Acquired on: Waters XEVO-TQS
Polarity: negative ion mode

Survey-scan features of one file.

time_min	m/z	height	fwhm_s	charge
10.58	296.474	3.0e6	24	-
10.58	313.246	2.5e6	53	-
10.58	452.158	2.2e6	69	-
10.58	297.818	2.1e6	71	-
10.58	421.240	1.9e6	42	-
10.58	214.530	1.9e6	16	-
10.58	118.625	1.6e6	16	-
10.58	119.073	1.5e6	13	-
10.58	147.179	1.4e6	29	-
10.63	180.023	2.9e6	100	-
10.63	422.136	1.8e6	34	-
10.63	298.970	1.5e6	34	-
10.67	76.881	3.4e6	37	-
10.67	124.195	2.4e6	63	-
10.67	173.044	2.0e6	16	-
10.67	76.625	1.9e6	45	-
10.67	340.773	1.8e6	13	-
10.67	213.121	1.8e6	26	-
10.67	226.822	1.7e6	45	-
10.67	280.725	1.7e6	34	-
10.72	353.064	2.8e6	24	-
10.72	269.266	2.4e6	37	-
10.72	178.422	2.1e6	11	-
10.72	77.137	2.0e6	79	-
10.72	216.771	1.4e6	21	-
10.76	340.837	2.9e6	21	-
10.76	281.430	2.7e6	32	-
10.76	179.959	2.5e6	71	-
10.76	240.906	1.9e6	26	-
10.76	146.731	1.8e6	21	-
10.76	264.849	1.8e6	29	-
10.80	266.961	2.7e6	74	-
10.80	203.390	2.4e6	45	-
10.80	180.215	2.1e6	76	-
10.80	421.880	1.6e6	24	-
10.80	452.094	1.5e6	16	-
10.85	146.795	2.8e6	45	-
10.85	119.201	2.8e6	76	-
10.85	126.180	2.5e6	103	-
10.85	240.842	2.0e6	18	-
10.85	241.098	2.0e6	16	-
10.85	214.850	1.9e6	32	-
10.85	421.944	1.9e6	34	-
10.85	420.727	1.6e6	21	-
10.85	76.561	1.5e6	16	-
10.85	421.240	1.5e6	21	-
10.89	297.562	2.7e6	190	-
10.89	576.276	2.6e6	21	-
10.89	420.791	2.4e6	24	-
10.89	180.151	2.2e6	24	-
10.89	141.225	2.0e6	18	-
10.89	266.897	1.9e6	61	-
10.89	313.310	1.8e6	47	-
10.89	340.901	1.8e6	37	-
10.89	223.813	1.7e6	21	-
10.89	77.073	1.6e6	18	-
10.94	94.488	3.4e6	61	-
10.94	226.886	2.4e6	37	-
10.94	341.157	1.8e6	13	-
10.94	214.722	1.7e6	32	-
10.98	326.818	3.3e6	184	-
10.98	298.266	2.9e6	32	-
10.98	298.138	2.9e6	13	-
10.98	421.111	2.7e6	74	-
10.98	253.069	2.4e6	29	-
10.98	253.326	1.8e6	16	-
11.02	58.442	3.2e6	45	-
11.02	214.978	3.1e6	24	-
11.02	214.658	2.8e6	26	-
11.02	118.817	2.8e6	26	-
11.02	281.237	2.8e6	126	-
11.02	280.853	2.5e6	34	-
11.02	327.394	2.0e6	92	-
11.02	227.014	1.9e6	32	-
11.07	451.710	2.6e6	100	-
11.07	420.919	2.5e6	92	-
11.07	479.683	2.4e6	61	-
11.07	421.176	2.2e6	29	-
11.11	297.626	3.1e6	34	-
11.11	341.221	2.7e6	32	-
11.11	452.030	2.7e6	53	-
11.11	281.173	2.6e6	26	-
11.11	267.025	2.5e6	69	-
11.11	76.689	2.2e6	26	-
11.11	479.811	1.8e6	16	-
11.16	298.010	2.4e6	42	-
11.16	180.087	2.3e6	90	-
11.16	421.304	1.8e6	40	-
11.16	480.387	1.5e6	11	-
11.20	479.235	3.9e6	266	-
11.20	76.945	2.4e6	50	-
11.20	268.946	2.4e6	55	-
11.20	269.330	2.4e6	13	-
11.20	632.156	2.3e6	37	-
11.20	281.109	2.1e6	45	-
11.20	205.759	2.1e6	40	-
11.20	215.042	2.0e6	34	-
11.20	146.987	1.7e6	13	-
11.20	421.368	1.5e6	18	-
11.24	327.202	3.3e6	116	-
11.24	479.619	3.1e6	103	-
11.24	326.946	3.0e6	206	-
11.24	265.297	2.7e6	18	-
11.24	420.855	2.3e6	21	-
11.24	280.789	2.2e6	58	-
11.24	480.323	1.9e6	16	-
11.24	268.818	1.6e6	26	-
11.29	479.491	3.1e6	208	-
11.29	420.983	2.4e6	37	-
11.29	205.887	2.0e6	21	-
11.29	217.219	2.0e6	34	-
11.29	203.646	1.9e6	18	-
11.29	340.645	1.6e6	13	-
11.33	326.754	3.0e6	84	-
11.33	266.641	2.4e6	18	-
11.33	576.084	2.3e6	29	-
11.33	265.169	2.1e6	24	-
11.38	324.449	3.2e6	216	-
11.38	421.047	2.5e6	90	-
11.38	452.286	2.4e6	55	-
11.38	296.474	2.2e6	34	-
11.38	420.727	1.5e6	21	-
11.42	269.074	3.9e6	103	-
11.42	479.555	3.3e6	237	-
11.42	312.990	2.8e6	26	-
11.42	281.301	2.8e6	113	-
11.42	280.725	2.8e6	21	-
11.42	256.655	2.2e6	74	-
11.42	203.582	1.9e6	58	-
11.42	253.005	1.8e6	29	-
11.46	313.246	2.8e6	124	-
11.46	268.754	2.8e6	74	-
11.46	340.517	2.8e6	82	-
11.46	214.978	2.5e6	55	-
11.46	150.445	2.2e6	42	-
11.46	269.394	2.2e6	26	-
11.46	205.823	2.1e6	42	-
11.46	341.093	2.1e6	63	-
11.46	240.778	1.7e6	21	-
11.51	340.261	4.3e6	53	-
11.51	326.561	3.7e6	137	-
11.51	451.582	3.0e6	195	-
11.51	451.646	3.0e6	182	-
11.51	151.405	2.4e6	29	-
11.51	147.115	2.3e6	29	-
11.51	125.412	2.1e6	24	-
11.51	214.658	2.1e6	24	-
11.51	147.179	1.9e6	34	-
11.55	339.685	4.0e6	134	-
11.55	338.468	3.2e6	240	-
11.55	179.895	2.2e6	47	-
11.55	172.788	2.1e6	16	-
11.55	576.468	2.0e6	21	-
11.59	214.722	3.0e6	34	-
11.59	212.929	2.6e6	29	-
11.59	212.865	2.5e6	40	-
11.59	179.767	2.3e6	47	-
11.59	240.906	2.3e6	26	-
11.59	284.822	1.7e6	21	-
11.59	158.896	1.6e6	16	-
11.59	209.856	1.5e6	29	-
11.64	327.266	3.6e6	137	-
11.64	326.690	3.3e6	169	-
11.64	298.010	2.3e6	29	-
11.64	266.705	2.3e6	71	-
11.64	297.946	2.3e6	61	-
11.64	252.877	2.2e6	24	-
11.64	253.197	2.0e6	29	-
11.64	94.488	1.9e6	24	-
11.64	282.518	1.8e6	40	-
11.68	281.045	3.2e6	219	-
11.68	326.882	2.7e6	116	-
11.68	179.831	2.4e6	47	-
11.68	240.842	2.1e6	26	-
11.68	223.813	2.1e6	21	-
11.73	180.087	2.9e6	21	-
11.73	340.581	2.7e6	58	-
11.73	341.221	2.6e6	69	-
11.73	340.645	2.4e6	61	-
11.73	313.310	2.2e6	47	-
11.73	297.818	2.1e6	37	-
11.73	179.703	2.1e6	53	-
11.73	285.079	1.9e6	42	-
11.73	421.944	1.9e6	16	-
11.77	339.813	3.6e6	253	-
11.77	264.977	2.5e6	16	-
11.77	227.014	2.2e6	21	-
11.77	341.413	1.8e6	18	-
11.77	280.853	1.7e6	40	-
11.81	280.917	2.8e6	140	-
11.81	146.667	2.6e6	95	-
11.81	223.621	2.5e6	16	-
11.81	480.323	2.0e6	26	-
11.86	313.118	2.6e6	137	-
11.86	269.202	2.1e6	26	-
11.86	421.304	1.8e6	26	-
11.90	326.498	3.9e6	92	-
11.90	313.054	2.7e6	198	-
11.90	212.801	2.5e6	42	-
11.90	76.945	2.4e6	24	-
